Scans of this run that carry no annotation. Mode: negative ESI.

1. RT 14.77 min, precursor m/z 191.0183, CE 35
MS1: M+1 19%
m/z	相対強度
85.0279	29
87.0072	47
111.0071	100
112.0105	8
129.0176	6
191.0185	5

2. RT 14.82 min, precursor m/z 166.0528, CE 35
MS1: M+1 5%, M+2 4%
m/z	相対強度
60.9916	4
68.9942	11
79.9557	36
80.9636	2
122.9659	10
140.9764	4
166.0527	100

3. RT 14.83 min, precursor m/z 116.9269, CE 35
m/z	相対強度
59.0122	3
60.9916	54
72.9681	16
73.0279	17
99.9242	12
116.9269	100

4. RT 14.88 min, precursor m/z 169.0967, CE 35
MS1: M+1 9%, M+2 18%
m/z	相対強度
56.0627	6
125.0959	18
135.0474	8
142.1226	8
169.0972	100

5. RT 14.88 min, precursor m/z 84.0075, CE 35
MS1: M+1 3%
m/z	相対強度
69.4265	100

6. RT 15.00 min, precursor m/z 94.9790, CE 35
m/z	相対強度
76.9684	100
94.9789	58

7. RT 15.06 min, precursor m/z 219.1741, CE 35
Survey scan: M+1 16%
m/z	相対強度
78.9574	1
219.1742	100

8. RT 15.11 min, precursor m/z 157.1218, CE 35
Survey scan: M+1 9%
m/z	相対強度
65.9821	2
73.0943	3
78.9574	6
105.8877	3
113.0591	6
127.0652	3
134.9715	13
157.1217	100

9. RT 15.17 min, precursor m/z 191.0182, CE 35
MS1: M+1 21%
m/z	相対強度
85.0279	30
87.0072	46
111.0072	100
112.0106	9
129.0177	8
191.0184	7

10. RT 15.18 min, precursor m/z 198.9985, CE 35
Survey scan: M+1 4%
m/z	相対強度
58.9924	23
68.9942	26
128.9952	100
146.9858	14
154.9583	11

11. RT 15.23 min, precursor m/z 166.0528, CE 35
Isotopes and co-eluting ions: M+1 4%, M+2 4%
m/z	相対強度
60.9915	3
68.9942	12
79.9557	36
80.9636	3
122.9659	10
140.9765	4
166.0527	100

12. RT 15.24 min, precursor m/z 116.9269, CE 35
m/z	相対強度
59.0122	2
60.9916	43
72.9681	16
73.0280	15
99.9241	15
116.9269	100

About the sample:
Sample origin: Mus musculus
Acquired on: Thermo Q Exactive Orbitrap
Genotype: wild type dam
Material: maternal serum
Time: embryonic day 12
Treatment: 13C-glucose infusion of dam for 3 hours
Health: normal pregnancy (euglycemic)
Sample: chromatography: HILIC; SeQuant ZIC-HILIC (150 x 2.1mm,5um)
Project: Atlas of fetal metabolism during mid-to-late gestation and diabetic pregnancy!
